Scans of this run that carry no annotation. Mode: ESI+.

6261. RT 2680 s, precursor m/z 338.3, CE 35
#Product m/z,RA
109.2,33
111.3,40
121.2,37
128.2,38
135.1,63
139.1,38
149.2,74
163.2,95
170.3,29
177.3,63
184.2,54
191.4,84
195.1,34
198.3,55
212.3,80
219.3,29
226.2,77
233.2,47
240.3,85
247.4,30
254.4,93
268.3,67
282.5,47
296.4,33
303.4,749
304.4,169
321.4,999
322.4,234

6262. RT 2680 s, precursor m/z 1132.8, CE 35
#Product m/z,RA
665.3,38
1043.5,58
1083.7,22
1101.5,999
1102.6,27

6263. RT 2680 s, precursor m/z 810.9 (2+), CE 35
#Product m/z,RA
308.2,49
421.3,40
538.4,48
666.1,271
667.0,40
671.7,44
680.1,999
681.1,233
722.6,245
723.8,49
727.5,58
728.2,115
736.4,924
737.1,949
738.1,72
788.1,269
788.9,43
792.8,57
793.5,96
794.2,36
994.6,65
1065.5,126
1066.7,80
1164.6,300
1165.6,210
1166.7,67
1221.6,123
1222.6,95

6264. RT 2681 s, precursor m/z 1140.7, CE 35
#Product m/z,RA
1010.7,30
1053.6,24
1081.7,999
1082.7,537
1083.7,225
1084.7,52
1111.7,36
1121.7,339
1122.7,202
1123.7,96
1124.9,48

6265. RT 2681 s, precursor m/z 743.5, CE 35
#Product m/z,RA
281.3,71
335.5,83
353.5,31
374.5,36
382.5,31
515.2,29
571.6,999
572.6,43
593.2,34
596.5,43
598.8,46
599.5,79
601.7,170
602.5,64
603.5,49
626.6,43
629.0,95
629.6,247
630.6,113
631.7,40
645.6,53
652.4,76
656.0,102
684.2,71
693.8,88
707.3,29
724.1,116
725.2,130

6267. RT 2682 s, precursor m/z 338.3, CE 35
#Product m/z,RA
109.1,30
111.1,27
121.2,34
123.2,35
135.2,59
139.2,26
149.3,46
153.2,26
156.2,39
163.3,57
167.2,26
170.3,49
177.2,38
184.2,47
191.3,31
198.4,34
205.3,49
212.2,59
226.3,47
233.2,30
240.4,85
254.3,70
268.4,59
282.3,34
303.4,716
304.5,203
321.3,999
322.5,148

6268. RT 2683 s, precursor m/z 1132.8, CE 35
#Product m/z,RA
665.4,37
1043.3,56
1083.7,24
1100.8,90
1101.6,999

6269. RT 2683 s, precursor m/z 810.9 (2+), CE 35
#Product m/z,RA
308.3,44
538.4,33
666.1,303
667.1,73
671.3,62
680.1,999
681.1,186
722.7,152
723.4,64
727.9,86
736.5,919
737.2,919
788.0,151
788.7,111
789.8,33
792.9,70
793.7,69
994.5,57
995.7,34
1037.7,35
1065.6,124
1066.6,44
1164.6,262
1165.6,229
1166.7,72
1221.7,109
1222.7,102
1223.8,31

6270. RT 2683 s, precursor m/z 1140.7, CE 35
#Product m/z,RA
914.6,43
1010.6,55
1011.4,29
1053.7,41
1054.7,37
1081.0,96
1081.7,999
1082.7,462
1083.7,244
1084.8,72
1111.8,26
1121.7,448
1122.6,277
1123.7,90
1124.7,39

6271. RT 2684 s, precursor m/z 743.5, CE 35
#Product m/z,RA
277.4,38
281.2,52
305.4,31
335.4,48
373.4,64
374.3,92
429.8,37
504.4,67
528.8,34
563.6,33
571.5,999
572.4,45
599.5,158
600.6,108
601.6,140
602.5,75
603.4,99
607.4,93
608.6,45
629.5,270
630.6,165
631.6,56
661.1,38
680.0,71
693.0,47
724.5,159
725.2,89
727.7,32

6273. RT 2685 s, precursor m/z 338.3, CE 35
#Product m/z,RA
109.2,40
121.3,30
125.2,30
135.2,55
139.2,27
142.3,39
149.3,65
156.1,29
163.3,72
170.2,30
177.2,59
184.2,42
191.3,40
195.1,25
198.4,45
212.3,65
219.4,32
226.3,68
240.4,70
254.3,85
268.5,41
282.2,41
303.4,674
304.5,205
321.3,999
322.3,211

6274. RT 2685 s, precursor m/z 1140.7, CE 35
#Product m/z,RA
1010.6,51
1053.7,48
1081.7,999
1082.7,441
1083.7,199
1084.7,54
1111.6,27
1112.8,21
1121.7,396
1122.7,222
1123.7,94
1124.7,21

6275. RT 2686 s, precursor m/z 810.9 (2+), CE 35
#Product m/z,RA
308.4,61
666.1,258
666.9,58
679.8,428
680.6,541
681.5,60
722.8,224
723.5,55
727.8,81
736.4,999
737.2,703
738.3,77
788.1,231
789.0,84
792.8,83
793.7,120
794.6,35
994.6,90
1065.6,152
1066.7,61
1136.6,39
1164.6,269
1165.7,162
1166.6,72
1221.7,174
1222.6,53
1223.7,48
1359.9,35

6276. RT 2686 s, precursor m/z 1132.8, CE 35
#Product m/z,RA
665.4,35
892.3,25
1043.4,37
1101.5,999
1102.7,43

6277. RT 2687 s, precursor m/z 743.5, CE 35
#Product m/z,RA
250.2,60
261.1,40
281.2,70
311.5,90
335.5,74
337.6,55
373.4,176
415.9,130
571.5,999
598.6,79
599.6,136
600.9,89
601.7,302
602.3,57
603.3,85
608.4,87
629.4,272
630.5,372
631.4,87
656.0,51
674.6,43
685.2,40
693.8,86
707.6,74
724.2,60
725.3,146
727.3,65
728.1,51

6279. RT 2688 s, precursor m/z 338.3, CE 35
#Product m/z,RA
111.1,39
123.3,39
135.2,62
149.2,64
153.2,24
163.3,56
177.2,56
184.2,55
191.3,46
198.3,51
205.2,37
212.3,56
226.3,50
233.3,32
240.3,56
254.4,63
268.4,55
282.4,56
303.4,702
304.4,159
321.4,999
322.4,235

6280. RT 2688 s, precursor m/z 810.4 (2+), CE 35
#Product m/z,RA
308.3,40
538.4,36
658.1,34
666.0,127
666.6,124
680.1,999
681.0,220
722.7,247
723.7,63
727.8,97
728.5,33
736.4,949
737.1,971
738.3,80
788.2,244
789.2,58
793.2,101
794.1,69
994.6,68
995.6,33
1065.6,154
1066.6,80
1164.6,224
1165.6,188
1166.5,49
1221.7,106
1222.7,67
1223.8,51

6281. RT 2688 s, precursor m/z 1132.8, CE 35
#Product m/z,RA
1043.5,79
1101.4,999
1102.8,38

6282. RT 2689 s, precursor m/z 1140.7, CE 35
#Product m/z,RA
1011.7,37
1053.8,56
1054.7,25
1081.7,999
1082.7,638
1083.7,269
1084.8,53
1121.7,414
1122.8,243
1123.7,97

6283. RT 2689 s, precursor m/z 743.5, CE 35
#Product m/z,RA
223.1,38
281.2,63
315.3,73
317.4,111
335.2,62
373.2,111
391.2,64
412.2,39
430.2,41
545.5,37
554.0,41
562.7,63
571.5,999
572.4,40
599.5,180
600.5,59
601.6,116
602.7,109
603.7,90
610.1,40
629.7,374
630.7,77
631.5,45
655.5,64
707.5,56
723.9,39
724.5,99
725.5,95

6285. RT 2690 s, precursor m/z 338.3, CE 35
#Product m/z,RA
109.1,38
111.2,49
121.2,24
123.2,24
125.2,31
128.2,32
135.2,51
137.1,28
149.1,63
156.3,30
163.2,64
170.3,38
177.2,50
184.2,48
191.2,41
198.3,55
205.2,37
212.3,71
226.3,63
240.3,70
247.4,30
254.2,56
268.4,61
282.3,65
303.4,685
304.5,150
321.3,999
322.4,172

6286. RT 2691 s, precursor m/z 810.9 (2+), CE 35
#Product m/z,RA
308.3,26
439.3,23
611.2,21
665.9,78
666.5,138
680.1,553
681.1,112
714.1,22
722.7,130
723.7,30
727.5,37
728.1,68
736.6,999
737.5,142
738.2,32
788.1,155
789.0,41
793.1,96
794.2,27
994.7,38
995.6,28
1065.7,86
1066.6,41
1164.6,216
1165.7,133
1166.7,26
1221.7,99
1222.6,51

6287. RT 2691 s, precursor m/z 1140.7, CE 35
#Product m/z,RA
1010.7,40
1011.7,46
1053.8,26
1081.7,999
1082.7,561
1083.7,198
1084.8,39
1111.9,31
1121.7,322
1122.7,160
1123.8,67
1124.8,20

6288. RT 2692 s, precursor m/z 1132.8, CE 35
#Product m/z,RA
665.3,22
1043.6,30
1101.5,999
1102.8,24

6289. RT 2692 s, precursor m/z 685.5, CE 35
#Product m/z,RA
243.2,52
313.5,43
317.4,155
318.4,21
425.7,27
571.5,170
572.5,501
573.4,999
574.5,49
616.0,26
648.2,24

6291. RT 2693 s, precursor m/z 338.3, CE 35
#Product m/z,RA
121.2,36
125.1,26
135.2,45
137.2,40
149.3,74
153.2,31
163.1,74
170.3,38
177.3,63
181.2,26
184.3,50
191.3,42
198.3,60
205.2,41
212.4,48
219.4,46
226.3,64
240.4,76
254.4,48
268.3,43
282.3,48
303.4,744
304.5,160
321.3,999
322.4,193

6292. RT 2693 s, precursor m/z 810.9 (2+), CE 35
#Product m/z,RA
308.4,34
665.8,78
666.6,95
680.1,600
681.1,126
722.4,90
723.1,101
727.7,52
728.5,21
736.7,999
737.5,132
738.1,62
780.4,23
788.1,131
789.2,42
793.2,66
794.0,47
994.6,43
1065.7,60
1066.6,35
1164.6,161
1165.7,79
1166.8,26
1221.6,74
1222.7,71
1358.8,25

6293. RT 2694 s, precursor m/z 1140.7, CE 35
#Product m/z,RA
1010.6,30
1053.7,24
1081.7,999
1082.7,537
1083.8,203
1084.7,45
1111.7,30
1121.7,394
1122.8,200
1123.7,67
1124.9,23

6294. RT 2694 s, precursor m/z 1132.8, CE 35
#Product m/z,RA
665.5,30
1043.7,48
1101.5,999
1102.4,25

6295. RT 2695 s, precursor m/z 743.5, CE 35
#Product m/z,RA
243.4,64
282.3,40
311.3,69
333.3,42
335.4,78
373.6,60
395.0,32
447.0,31
498.3,100
503.9,114
536.2,38
571.6,999
585.3,33
598.3,90
599.7,250
601.6,320
602.7,147
607.6,82
609.1,50
629.5,324
630.5,103
656.4,249
666.0,56
693.3,337
694.1,146
707.5,54
724.6,144
725.5,103

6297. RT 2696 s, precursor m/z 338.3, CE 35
#Product m/z,RA
109.2,24
111.2,40
121.2,30
123.2,27
125.1,26
135.2,53
142.3,32
149.2,54
156.2,28
163.3,65
170.3,26
177.3,43
184.3,51
191.2,26
198.3,48
205.3,32
212.3,61
219.2,35
226.3,68
233.4,36
240.3,75
254.4,69
268.3,70
282.3,61
303.4,676
304.5,165
321.4,999
322.4,207

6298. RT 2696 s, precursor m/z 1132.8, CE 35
#Product m/z,RA
665.5,33
1043.5,31
1083.6,29
1101.5,999
1102.6,28

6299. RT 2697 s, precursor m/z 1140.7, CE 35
#Product m/z,RA
1010.7,27
1011.7,21
1053.7,46
1054.6,25
1081.6,999
1082.7,483
1083.8,244
1084.9,49
1111.8,32
1121.7,391
1122.7,198
1123.8,75

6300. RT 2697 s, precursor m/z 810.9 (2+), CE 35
#Product m/z,RA
308.3,47
439.2,44
609.4,29
666.2,330
667.2,90
671.9,50
680.1,909
681.1,153
722.7,224
723.6,34
727.9,105
729.0,29
736.4,999
737.1,888
738.0,107
788.1,263
789.1,63
792.9,70
793.8,134
994.5,73
1065.6,100
1066.7,66
1164.6,242
1165.7,178
1166.7,73
1221.6,142
1222.7,103
1223.9,53

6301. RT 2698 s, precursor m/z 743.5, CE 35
#Product m/z,RA
261.3,97
355.5,41
373.4,76
470.8,48
544.4,39
553.2,61
571.5,999
572.6,50
574.9,47
587.4,47
595.8,38
598.6,67
599.7,113
600.6,134
601.6,255
607.6,122
609.5,80
613.6,44
629.6,427
630.6,217
631.6,48
645.5,49
656.5,60
684.5,68
695.1,49
724.0,109
724.8,115
725.5,100

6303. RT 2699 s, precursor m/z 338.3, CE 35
#Product m/z,RA
109.1,31
111.2,38
123.2,39
125.2,30
128.1,22
135.1,63
149.2,58
153.1,23
156.3,30
163.2,63
170.3,27
177.3,38
184.3,43
191.2,34
198.4,50
212.3,50
226.2,59
240.4,92
247.4,27
254.3,67
268.4,59
282.3,55
296.5,32
303.4,627
304.5,195
321.4,999
322.4,159

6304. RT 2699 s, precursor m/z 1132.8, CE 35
#Product m/z,RA
665.2,29
892.3,24
1043.5,36
1101.5,999
1102.6,22

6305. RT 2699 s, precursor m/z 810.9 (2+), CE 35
#Product m/z,RA
308.2,26
538.4,28
658.2,22
666.1,247
667.0,29
679.9,486
680.6,296
681.7,52
722.5,129
723.3,31
727.8,70
728.7,37
736.6,999
737.6,199
780.5,24
788.2,169
789.2,43
793.3,72
794.1,25
994.6,35
995.5,22
1065.6,83
1066.5,46
1164.7,226
1165.6,100
1166.7,31
1221.7,94
1222.7,59

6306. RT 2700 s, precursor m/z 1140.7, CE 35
#Product m/z,RA
914.6,20
1010.6,49
1011.6,33
1053.6,44
1054.8,30
1081.7,999
1082.7,506
1083.7,246
1084.7,71
1111.8,23
1121.8,377
1122.8,218
1123.7,76
1124.8,30

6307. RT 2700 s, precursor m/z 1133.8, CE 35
#Product m/z,RA
1043.5,26
1101.6,999
1102.6,440

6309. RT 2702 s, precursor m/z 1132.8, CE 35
#Product m/z,RA
665.5,36
1043.5,26
1101.5,999
1102.2,25

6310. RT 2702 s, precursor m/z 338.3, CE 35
#Product m/z,RA
109.0,31
111.1,29
121.2,39
123.3,34
135.2,53
149.3,60
156.3,34
163.2,60
167.2,22
170.2,41
177.3,37
184.2,43
191.2,38
198.3,55
212.4,45
226.3,75
233.4,37
240.3,62
254.4,86
268.2,68
282.4,46
303.4,686
304.5,153
321.3,999
322.5,201

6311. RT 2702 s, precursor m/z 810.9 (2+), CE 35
#Product m/z,RA
421.3,36
439.3,43
456.4,45
665.8,105
666.4,172
667.1,37
680.1,999
681.1,226
722.7,313
723.5,60
727.2,56
728.0,77
736.4,954
737.1,983
738.0,61
788.2,210
793.2,147
794.3,66
994.5,75
995.7,43
1065.5,183
1066.6,93
1164.6,250
1165.6,222
1166.6,88
1221.7,162
1222.7,111
1223.5,52

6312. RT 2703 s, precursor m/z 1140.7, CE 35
#Product m/z,RA
1010.6,58
1053.8,44
1081.7,999
1082.6,563
1083.6,230
1084.6,64
1112.1,24
1121.7,400
1122.8,217
1123.8,94
1124.8,28

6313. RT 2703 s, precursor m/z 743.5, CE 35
#Product m/z,RA
308.4,43
311.3,52
317.3,62
335.4,61
337.4,39
373.5,206
415.2,59
449.9,40
505.0,65
544.5,118
545.4,89
571.6,999
572.6,50
599.5,236
600.5,83
601.7,304
607.5,62
629.5,214
630.2,113
631.4,89
651.0,48
655.2,59
675.5,46
689.4,39
693.5,152
694.5,58
724.4,180
725.3,112

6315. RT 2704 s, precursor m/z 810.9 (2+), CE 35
#Product m/z,RA
456.3,26
658.6,20
665.9,96
666.7,107
680.1,542
681.1,121
722.7,135
723.7,43
727.7,45
736.7,999
737.7,178
788.2,133
792.8,42
793.8,57
994.5,45
995.6,28
1065.6,63
1066.5,43
1164.6,208
1165.7,105
1166.7,22
1221.7,92
1222.7,75

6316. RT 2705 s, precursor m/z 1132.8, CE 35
#Product m/z,RA
665.5,48
1043.6,37
1101.5,999

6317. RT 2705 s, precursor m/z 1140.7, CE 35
#Product m/z,RA
1010.7,41
1011.7,21
1053.6,41
1054.6,21
1081.7,999
1082.7,720
1083.7,268
1084.7,51
1121.7,420
1122.7,252
1123.8,146

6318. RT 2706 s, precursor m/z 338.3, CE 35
#Product m/z,RA
109.2,45
128.2,38
135.3,59
139.1,36
142.2,36
149.2,73
156.2,44
163.2,42
167.2,32
170.4,36
177.3,48
181.2,33
184.3,50
191.4,34
198.3,46
209.4,38
212.4,35
226.3,65
240.4,73
254.3,70
268.4,57
282.3,57
303.3,613
304.4,159
321.3,999
322.3,201

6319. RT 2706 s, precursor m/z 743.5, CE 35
#Product m/z,RA
335.4,117
356.4,46
374.3,198
415.4,85
504.0,65
530.4,59
543.8,105
546.6,98
553.7,89
561.5,67
562.9,50
571.6,999
598.6,71
599.4,118
600.6,150
601.5,320
602.5,50
607.7,77
615.8,61
629.1,49
629.7,555
630.7,132
646.7,70
655.9,98
693.3,107
707.1,56
724.5,274
725.4,231

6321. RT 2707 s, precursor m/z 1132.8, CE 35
#Product m/z,RA
665.3,26
1043.5,52
1083.6,23
1101.5,999
1102.7,20

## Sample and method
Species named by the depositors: Solanum melongena
Instrument: LTQ-FT (Thermo Fisher Scientific)
Sample: cultivar: Senryounigou; organism: Solanum melongena; tissue: peel of fruit
Study: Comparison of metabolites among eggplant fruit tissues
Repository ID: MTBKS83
